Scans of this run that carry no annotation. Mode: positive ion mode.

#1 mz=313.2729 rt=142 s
m/z|Rel. Int.
91.0552|0.647
149.0230|1.000
201.1596|0.065
205.0861|0.301
239.0692|0.052
271.1673|0.063
281.2522|0.129
295.1992|0.059
313.2723|0.386

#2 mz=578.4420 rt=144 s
m/z|Rel. Int.
282.2776|0.051
300.2903|1.000
393.0966|0.042
533.2773|0.071
578.4504|0.125

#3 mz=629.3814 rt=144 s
m/z|Rel. Int.
133.0834|0.192
134.0896|0.086
177.1116|0.129
221.1391|0.114
301.1425|0.166
351.2276|1.000
415.2506|0.229
416.2539|0.434
528.3122|0.092
612.4722|0.780

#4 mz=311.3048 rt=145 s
m/z|Rel. Int.
221.1172|0.075
250.2517|0.038
252.2683|0.069
254.2829|0.046
264.2693|0.097
281.2925|0.374
282.2756|0.062
294.2039|0.073
294.2778|0.185
311.3052|1.000

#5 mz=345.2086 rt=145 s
m/z|Rel. Int.
153.0204|0.020
224.9995|0.020
262.9771|0.043
271.0976|0.022
285.1751|0.050
328.0832|0.252
328.2419|0.066
328.2687|0.018
328.2913|0.030
345.2098|1.000

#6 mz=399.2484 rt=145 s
m/z|Rel. Int.
250.0938|0.147
299.1573|0.182
310.3136|0.229
317.1173|0.509
338.9724|0.312
354.3424|0.198
358.2070|0.211
381.3158|0.254
382.3141|0.157
399.2512|1.000

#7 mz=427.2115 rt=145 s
m/z|Rel. Int.
105.0291|0.075
307.2241|0.035
341.1327|0.037
345.2044|0.099
345.2162|0.037
367.1875|0.038
367.2056|0.051
383.1862|0.267
409.3509|0.081
427.2118|1.000

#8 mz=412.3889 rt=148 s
m/z|Rel. Int.
59.0630|0.290
327.2242|0.031
376.3206|0.693
412.3892|1.000

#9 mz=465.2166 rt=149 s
m/z|Rel. Int.
220.1279|0.295
223.1479|0.158
235.1473|1.000
237.1657|0.136
299.1049|0.114
331.1446|0.860
345.2104|0.136
347.2987|0.127
361.2084|0.133
405.2213|0.257

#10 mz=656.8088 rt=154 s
m/z|Rel. Int.
525.1766|0.052
527.1804|0.103
581.2423|0.205
582.2428|0.103
583.2468|0.388
637.3033|0.608
639.3098|1.000
640.3095|0.153
654.3309|0.112
656.8074|0.237

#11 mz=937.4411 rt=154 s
m/z|Rel. Int.
301.1410|0.406
637.3109|0.053
638.3089|0.060
659.2859|1.000
937.4383|0.974

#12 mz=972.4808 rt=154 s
m/z|Rel. Int.
581.2413|0.194
637.3036|1.000
638.3121|0.143
654.3314|0.398
655.3379|0.046
972.4792|0.259

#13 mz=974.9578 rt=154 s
m/z|Rel. Int.
581.2422|0.170
637.3046|1.000
638.3101|0.149
639.3139|0.069
654.3311|0.211
659.2862|0.753
660.2927|0.049
966.4437|0.043
974.9606|0.701

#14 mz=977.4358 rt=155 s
m/z|Rel. Int.
659.2858|1.000
660.2906|0.092
977.4362|0.847

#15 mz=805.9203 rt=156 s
m/z|Rel. Int.
581.2336|0.260
637.3069|0.642
654.3233|0.069
656.2578|0.106
656.2789|0.157
769.3753|0.067
797.4066|0.551
797.8842|0.076
797.9391|0.061
805.9159|1.000

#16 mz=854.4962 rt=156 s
m/z|Rel. Int.
581.2396|0.124
637.3040|1.000
638.3057|0.049
654.3304|0.652

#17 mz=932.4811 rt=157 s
m/z|Rel. Int.
581.2412|0.105
637.3054|1.000
654.3301|0.539
932.4752|0.153

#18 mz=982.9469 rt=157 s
m/z|Rel. Int.
581.2401|0.134
637.3033|0.902
638.3117|0.055
654.3312|0.261
675.2626|1.000
676.2621|0.050
982.9420|0.458

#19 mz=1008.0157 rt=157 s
m/z|Rel. Int.
372.2819|0.058
581.2337|0.083
581.2584|0.063
637.3028|1.000
638.3068|0.394
654.3310|0.130
655.3317|0.061
724.4003|0.347
724.4315|0.096
725.4012|0.283

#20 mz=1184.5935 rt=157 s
m/z|Rel. Int.
397.1988|0.054
531.2734|1.000
548.3015|0.129
637.3049|0.054
1184.6027|0.471

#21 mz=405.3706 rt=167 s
m/z|Rel. Int.
59.0627|0.334
127.1188|0.027
301.1332|0.033
322.2219|0.038
345.2071|0.035
347.2271|0.092
359.3099|0.040
370.3093|0.086
388.3119|0.056
405.3660|1.000

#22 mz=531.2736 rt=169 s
m/z|Rel. Int.
119.0858|0.380
133.0644|0.072
235.1490|0.021
243.1018|0.017
263.1275|0.069
307.1180|0.040
397.2007|0.102
411.1825|0.068
531.2750|1.000

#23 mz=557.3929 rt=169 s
m/z|Rel. Int.
122.0712|0.216
159.0820|0.026
160.0838|0.013
175.0159|0.012
436.3247|0.308
484.1972|0.013
540.2607|0.210
548.8973|0.015
557.3897|1.000

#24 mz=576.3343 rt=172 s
m/z|Rel. Int.
119.0847|0.226
133.0656|0.061
149.0218|0.052
263.1259|0.073
279.1582|0.045
281.1632|0.048
397.2002|0.110
411.1800|0.051
531.2726|1.000
576.3331|0.579

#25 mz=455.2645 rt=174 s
m/z|Rel. Int.
321.2102|1.000
395.2510|0.253
455.2674|0.750

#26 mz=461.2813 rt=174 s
m/z|Rel. Int.
104.9917|0.057
327.2324|0.131
379.2851|1.000
401.2583|0.191
461.2828|0.866

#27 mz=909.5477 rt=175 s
m/z|Rel. Int.
553.2551|1.000
909.5529|0.234

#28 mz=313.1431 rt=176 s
m/z|Rel. Int.
91.0557|0.668
149.0226|1.000
205.0859|0.299
239.0564|0.043

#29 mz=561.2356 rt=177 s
m/z|Rel. Int.
469.2300|0.038
559.4281|0.014
561.2385|1.000

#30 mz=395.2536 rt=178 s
m/z|Rel. Int.
59.0613|0.016
116.1507|0.005
266.1843|0.033
321.1999|0.082
321.2151|0.040
335.2164|0.056
335.2391|0.028
353.9512|0.048
395.2560|1.000

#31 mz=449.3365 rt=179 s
m/z|Rel. Int.
59.0638|0.391
171.1466|0.019
241.0553|0.030
368.3489|0.065
385.3422|0.029
386.3476|0.195
414.3298|0.104
414.3516|0.093
432.3360|0.020
449.3380|1.000

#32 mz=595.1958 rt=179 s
m/z|Rel. Int.
59.0617|0.157
164.9252|0.043
317.1143|1.000
535.2080|0.055
535.2852|0.066
535.3151|0.236
535.3367|0.055
553.3295|0.151
578.4049|0.069
595.1981|0.796

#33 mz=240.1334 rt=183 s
m/z|Rel. Int.
85.0422|0.231
127.0856|0.490
157.9711|0.073
164.0837|0.089
180.9799|0.078
198.0932|0.147
223.1063|0.087
223.1295|0.104
223.1502|0.087
240.1336|1.000

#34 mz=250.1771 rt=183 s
m/z|Rel. Int.
95.0826|0.258
124.0889|0.590
166.1262|1.000
166.1422|0.854
167.1506|0.171
191.1472|0.733
208.1376|0.573
215.1271|0.292
233.1368|0.202
233.1777|0.202

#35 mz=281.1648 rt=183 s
m/z|Rel. Int.
122.0301|0.041
149.0229|0.555
150.0257|0.822
151.0276|1.000
205.0833|0.053
206.0896|0.086
207.0891|0.176
281.1664|0.293

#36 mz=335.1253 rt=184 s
m/z|Rel. Int.
121.0302|0.015
149.0268|0.072
150.0658|0.005
256.9564|0.021
275.1210|0.015
335.1280|1.000

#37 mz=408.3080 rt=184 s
m/z|Rel. Int.
81.0188|0.068
149.0220|0.118
178.1193|0.052
221.1742|0.444
250.1766|0.697
266.1725|0.255
362.3021|0.179
391.2897|0.053
406.2947|0.150
408.3054|1.000

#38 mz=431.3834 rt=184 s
m/z|Rel. Int.
59.0624|0.041
153.0657|0.035
163.1454|0.036
175.1509|0.028
191.1438|0.030
227.1671|0.032
228.1983|0.140
244.1899|0.198
339.1547|0.039
431.3795|1.000

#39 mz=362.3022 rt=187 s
m/z|Rel. Int.
253.2512|0.249
271.2627|0.060
327.2897|1.000
345.3000|0.645

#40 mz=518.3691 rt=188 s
m/z|Rel. Int.
159.0662|0.425
324.1861|0.053
381.3004|0.949
399.2686|0.069
441.3214|0.314
458.2279|0.153
483.3789|0.047
501.3572|0.077
501.4138|0.044
518.3712|1.000

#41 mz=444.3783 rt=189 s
m/z|Rel. Int.
59.0618|0.322
297.2462|0.046
309.2109|0.199
310.2102|0.338
310.2300|0.101
323.2218|0.032
324.2255|0.172
384.2495|0.093
427.3831|0.051
444.3729|1.000

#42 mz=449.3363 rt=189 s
m/z|Rel. Int.
59.0630|0.435
104.9921|0.063
315.2234|0.051
315.2394|0.025
367.2792|0.492
367.2966|0.176
389.2356|0.027
389.2572|0.229
419.4037|0.035
449.3365|1.000

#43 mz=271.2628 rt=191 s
m/z|Rel. Int.
83.0826|0.286
127.0855|0.487
128.0729|0.356
171.1707|0.308
187.1475|0.322
229.1176|0.357
229.2010|0.357
235.1863|0.362
253.2254|1.000
254.1492|0.751

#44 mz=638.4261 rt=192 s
m/z|Rel. Int.
59.0627|0.155
339.2933|0.017
363.1790|0.011
526.1790|0.017
526.1960|0.019
581.2463|0.015
582.2532|0.101
603.5047|0.018
621.3212|0.058
638.4245|1.000

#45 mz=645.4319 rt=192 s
m/z|Rel. Int.
301.1397|1.000
367.2805|0.146
585.3941|0.053
645.4369|0.354

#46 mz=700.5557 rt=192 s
m/z|Rel. Int.
659.2857|0.702
683.5133|0.046
683.5381|0.049
683.5612|0.029
700.5532|1.000

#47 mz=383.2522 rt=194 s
m/z|Rel. Int.
301.1405|0.087
323.2260|1.000
383.2523|0.702

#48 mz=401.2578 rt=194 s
m/z|Rel. Int.
273.2593|0.212
274.2645|0.392
291.2684|0.349
292.2689|0.976
323.2260|0.374
365.3039|0.256
366.3074|1.000
383.3212|0.384
383.3362|0.318
384.3208|0.458

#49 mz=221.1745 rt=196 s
m/z|Rel. Int.
59.0651|0.169
82.9966|1.000
97.0623|0.865
143.0231|0.394
165.0570|0.282
203.1133|0.626

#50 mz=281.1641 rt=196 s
m/z|Rel. Int.
122.0307|0.043
149.0226|0.645
150.0256|0.853
151.0278|1.000
205.0852|0.053
206.0851|0.114
207.0910|0.173
281.1639|0.297

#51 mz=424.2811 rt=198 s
m/z|Rel. Int.
237.1489|0.298
266.1484|0.052
323.2257|1.000
364.2578|0.054
383.2497|0.141
383.2883|0.042
424.2804|0.638

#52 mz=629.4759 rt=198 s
m/z|Rel. Int.
219.1814|0.023
294.1624|0.007
302.1487|0.020
345.2039|0.022
345.2180|0.058
351.0997|0.051
416.2728|0.032
569.2715|0.019
612.5058|0.010
629.4769|1.000

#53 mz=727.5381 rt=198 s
m/z|Rel. Int.
219.1670|0.136
309.2045|0.114
323.2255|0.304
383.2511|0.071
443.2761|0.076
607.4965|0.416
664.4213|0.423
667.5123|1.000
668.4801|0.112
727.5321|0.243

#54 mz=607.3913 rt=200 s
m/z|Rel. Int.
164.9196|0.225
301.1275|0.195
301.1432|0.574
329.2470|0.544
547.2324|0.453
547.2914|0.219
547.3248|0.460
563.2519|0.296
566.2714|0.268
607.3953|1.000

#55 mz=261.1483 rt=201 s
m/z|Rel. Int.
98.9752|1.000
99.9805|0.568
140.0016|0.168
142.0351|0.226
158.9961|0.299
159.0325|0.149
178.0714|0.190
200.9686|0.269
219.1355|0.280
244.1128|0.296

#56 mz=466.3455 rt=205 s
m/z|Rel. Int.
59.0625|0.311
302.1433|0.066
324.2315|0.143
406.2303|0.182
406.2461|0.086
408.2943|0.602
425.3284|0.175
449.1358|0.081
449.3835|0.108
466.3508|1.000

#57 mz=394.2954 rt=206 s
m/z|Rel. Int.
59.0684|0.035
127.0881|0.032
149.0230|0.168
150.0269|0.220
151.0283|0.282
152.0283|0.051
169.0319|0.033
223.1175|0.059
359.3290|0.064
394.2985|1.000

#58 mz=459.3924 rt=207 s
m/z|Rel. Int.
59.0628|0.688
69.0466|0.172
88.1147|0.215
301.1416|1.000
382.3367|0.111
398.9924|0.132
399.2811|0.169
399.3231|0.094
424.3588|0.097
442.3141|0.211

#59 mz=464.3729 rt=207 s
m/z|Rel. Int.
74.0975|0.281
88.1139|0.046
423.3251|0.706
446.3700|0.077
447.1188|0.032
464.3782|1.000

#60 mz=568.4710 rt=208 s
m/z|Rel. Int.
133.0829|0.126
177.1106|0.227
284.0398|0.070
313.3008|0.092
508.2200|0.196
508.2366|0.071
509.2219|0.165
532.1875|0.096
551.4537|1.000
566.6730|0.124

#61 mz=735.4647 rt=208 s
m/z|Rel. Int.
184.0760|0.029
219.1722|0.157
282.1053|0.031
388.1447|0.066
444.2101|0.053
494.1918|0.079
550.2588|0.145
606.3137|0.304
662.3801|0.059
735.4697|1.000

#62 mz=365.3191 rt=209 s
m/z|Rel. Int.
131.0967|0.246
149.0279|0.262
157.0987|1.000
159.1150|0.644
183.1172|0.218
304.9929|0.375
320.2785|0.288
320.3014|0.288
320.3165|0.288
347.3461|0.901

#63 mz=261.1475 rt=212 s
m/z|Rel. Int.
98.9752|1.000
99.9806|0.347
139.9979|0.206
140.9980|0.155
158.9976|0.493
159.0323|0.297
159.9974|0.212
160.0356|0.345
200.0245|0.175
201.0643|0.202

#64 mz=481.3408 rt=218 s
m/z|Rel. Int.
88.1123|0.750
167.9925|0.417
301.1472|0.583
399.2540|0.888
413.2622|1.000
420.9782|0.553
440.3401|0.516
463.2535|0.478
463.4285|0.458
464.3981|0.509

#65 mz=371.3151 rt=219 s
m/z|Rel. Int.
59.0628|0.244
101.0577|0.116
111.0420|0.286
129.0547|0.720
147.0630|0.174
241.1821|0.139
259.1879|0.226
298.3007|0.069
354.3657|0.080
371.3202|1.000

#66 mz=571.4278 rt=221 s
m/z|Rel. Int.
133.0856|0.046
177.1107|0.019
221.1455|0.031
413.2663|0.153
413.2830|0.143
436.7857|0.019
511.2285|0.028
527.2456|0.028
562.9181|0.322
571.4277|1.000

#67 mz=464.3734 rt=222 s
m/z|Rel. Int.
74.0976|0.247
88.1133|0.041
181.0272|0.070
423.3232|0.162
447.2855|1.000

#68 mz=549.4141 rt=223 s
m/z|Rel. Int.
133.0837|0.063
177.1121|0.038
204.9796|0.040
273.1182|0.036
317.1039|0.199
377.1347|0.043
489.2539|0.442
532.2722|0.119
540.9009|0.269
549.4161|1.000

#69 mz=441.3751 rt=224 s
m/z|Rel. Int.
93.0709|0.064
171.1201|0.098
245.1792|0.065
313.2540|0.059
321.2141|0.060
381.2730|0.130
383.3014|0.122
405.3400|0.067
423.3625|0.332
441.3774|1.000

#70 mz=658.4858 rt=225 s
m/z|Rel. Int.
133.0640|0.021
133.0845|0.019
177.0888|0.276
459.2520|0.048
641.3837|0.012
658.4899|1.000

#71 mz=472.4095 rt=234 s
m/z|Rel. Int.
59.0654|0.158
102.1278|0.109
301.1430|0.160
413.2659|0.263
413.2834|0.163
414.2706|0.252
437.3807|0.058
455.3353|0.079
455.3586|0.083
472.4101|1.000

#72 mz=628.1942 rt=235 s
m/z|Rel. Int.
223.0627|0.211
267.0002|0.184
281.0517|0.147
341.0186|0.173
355.0680|0.951
371.1008|1.000
429.0853|0.140
445.1192|0.258
593.1577|0.070
628.1939|0.699

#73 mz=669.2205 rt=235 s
m/z|Rel. Int.
59.0618|0.178
278.2802|0.029
279.0833|0.049
279.0987|0.042
413.2781|0.035
606.9319|0.043
652.3423|0.052
652.3712|0.030
652.4794|0.030
669.2161|1.000

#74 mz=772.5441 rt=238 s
m/z|Rel. Int.
184.0718|0.163
382.3634|0.021
382.4456|0.020
414.2650|0.016
631.5090|0.018
712.4736|0.019
754.5374|0.242
755.5948|0.163
770.1545|0.018
772.5527|1.000

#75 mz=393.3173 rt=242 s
m/z|Rel. Int.
71.0874|0.051
149.0230|1.000
150.0263|0.917
151.0280|0.578
167.0334|0.123
168.0368|0.131
169.0384|0.100
280.1628|0.079
281.1645|0.126

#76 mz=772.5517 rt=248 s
m/z|Rel. Int.
184.0734|0.136
754.5399|0.385
772.5421|1.000

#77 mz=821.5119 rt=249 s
m/z|Rel. Int.
184.0694|0.128
429.2402|0.426
430.2432|0.635
431.2404|1.000
431.3582|0.118
568.3365|0.095
680.4913|0.106
786.5067|0.331
803.5433|0.115
804.5010|0.274

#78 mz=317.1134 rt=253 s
m/z|Rel. Int.
59.0622|0.015
128.9594|0.011
196.9442|0.020
256.9661|0.131
282.2466|0.025
299.1990|0.050
317.1143|1.000

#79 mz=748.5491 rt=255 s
m/z|Rel. Int.
184.0722|0.169
730.5349|0.163
748.5466|1.000

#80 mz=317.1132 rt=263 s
m/z|Rel. Int.
59.0615|0.013
88.1115|0.013
98.9756|0.012
128.9507|0.012
196.9146|0.012
256.9647|0.108
258.2469|0.020
275.1608|0.014
282.2503|0.027
317.1172|1.000

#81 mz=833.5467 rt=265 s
m/z|Rel. Int.
163.1131|0.025
219.1743|0.074
542.2929|0.020
598.3529|0.087
704.3881|0.101
760.4612|0.155
815.5282|0.023
816.5034|0.046
816.5333|0.042
833.5482|1.000

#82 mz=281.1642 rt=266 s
m/z|Rel. Int.
121.0265|0.043
149.0233|0.558
150.0262|0.758
151.0272|1.000
205.0871|0.045
206.0869|0.064
207.0903|0.166
281.1662|0.257

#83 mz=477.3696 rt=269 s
m/z|Rel. Int.
59.0633|0.287
86.0728|0.018
89.0718|0.019
149.0223|0.024
376.2791|0.028
391.2968|0.013
436.3080|0.155
436.3361|0.014
460.2934|0.061
477.3691|1.000

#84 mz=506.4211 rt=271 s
m/z|Rel. Int.
88.1116|1.000
377.1698|0.157
377.1958|0.121
386.0195|0.098
433.2494|0.267
433.2632|0.117
489.3197|0.693
489.4082|0.110
497.8766|0.083
506.4235|0.722

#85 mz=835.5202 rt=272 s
m/z|Rel. Int.
219.1729|0.077
280.0925|0.028
544.2725|0.040
566.2539|0.027
594.2699|0.033
600.3180|0.025
706.3712|0.079
762.4330|0.112
818.4943|0.228
835.5259|1.000

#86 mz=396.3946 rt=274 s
m/z|Rel. Int.
59.0629|0.822
118.1229|0.072
295.1924|0.070
338.2211|0.047
379.2980|0.043
379.3145|0.043
396.3962|1.000

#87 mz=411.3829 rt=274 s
m/z|Rel. Int.
67.0563|0.054
81.0722|0.027
88.1123|0.025
109.1014|0.511
127.1134|0.098
267.2633|0.034
393.3541|0.034
393.3667|0.026
393.3847|0.176
411.3794|1.000

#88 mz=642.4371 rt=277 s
m/z|Rel. Int.
119.0844|0.158
385.2923|0.114
487.3558|0.057
505.3507|0.174
625.4057|1.000
642.4348|0.591

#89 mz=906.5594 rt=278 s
m/z|Rel. Int.
59.0618|0.030
503.1911|0.205
504.1889|0.165
563.5141|0.013
604.5414|0.013
628.3169|0.014
846.1097|0.016
846.4094|0.016
847.4630|0.024
906.5654|1.000

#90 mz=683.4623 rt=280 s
m/z|Rel. Int.
500.4435|0.058
510.1901|0.091
511.1927|0.212
566.2535|0.071
567.2543|0.133
622.3116|0.215
623.3163|1.000
624.4344|0.082

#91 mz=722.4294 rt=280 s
m/z|Rel. Int.
101.1082|0.016
102.1286|0.211
509.1859|0.023
565.2493|0.016
621.3109|0.376
722.4285|1.000

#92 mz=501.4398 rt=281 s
m/z|Rel. Int.
59.0633|0.014
59.0692|0.064
424.3838|0.038
441.3192|0.020
466.4308|0.060
501.4355|1.000

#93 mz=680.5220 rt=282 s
m/z|Rel. Int.
59.0627|0.564
60.0648|0.054
184.0725|0.310
335.1779|0.045
453.1201|0.045
509.1823|0.238
565.2466|0.150
621.3090|1.000
678.1941|0.061
680.5251|0.467

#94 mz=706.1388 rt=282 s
m/z|Rel. Int.
86.0712|1.000
184.0709|0.623
311.2547|0.403
357.0692|0.399
373.0939|0.392
431.0791|0.291
449.1288|0.422
621.3076|0.302
646.3180|0.238
671.1677|0.296

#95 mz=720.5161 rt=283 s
m/z|Rel. Int.
100.1128|0.056
184.0726|0.199
509.1868|0.011
565.2439|0.012
605.5478|0.011
621.3092|0.085
720.5187|1.000

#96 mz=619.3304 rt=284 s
m/z|Rel. Int.
196.1664|0.069
478.4299|1.000
565.2535|0.117
619.3228|0.323

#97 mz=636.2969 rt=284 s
m/z|Rel. Int.
184.0798|0.116
495.4435|1.000
509.1911|0.483
619.2709|0.319
621.2921|0.640
621.3156|0.907
621.3443|0.213

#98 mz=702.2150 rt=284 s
m/z|Rel. Int.
184.0734|0.172
341.0183|0.167
355.0706|0.394
371.1018|0.398
429.0906|0.253
445.1204|0.282
643.2913|0.120
644.2916|0.194
667.1769|0.112
702.2115|1.000

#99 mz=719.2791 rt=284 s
m/z|Rel. Int.
99.0919|0.026
184.0728|0.213
441.2915|0.030
659.2663|0.022
701.5335|0.016
701.5679|0.045
719.2749|1.000

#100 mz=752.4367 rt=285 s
m/z|Rel. Int.
132.1387|0.454
184.0723|0.130
185.0771|0.024
621.3242|0.022
734.5240|0.023
752.4364|1.000

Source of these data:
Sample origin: Homo sapiens
Study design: Lipidomics of HuH-7_Lok liver cells with stable overexpression of NAFLD-associated genes (TM6SF2 wild type and E167K variant) or antisense knockdown, grown in delipidated serum medium and loaded with oleic acid. The design compares variant and wild-type overexpression with vector controls, and knockdown with scrambled controls.
Time: 24 hours
Treatment: BSA-oleic acid
Material: cells
Strain: HuH-7_Lok
Method: positive mode QTOF
Genotype: TM6SF2 E167K overexpression
Dose: 200 uM
Medium: delipidated serum DMEM
Title: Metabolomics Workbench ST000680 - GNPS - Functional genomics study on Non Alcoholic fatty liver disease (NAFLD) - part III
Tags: Metabolomics Workbench, ST000680, MS analysis
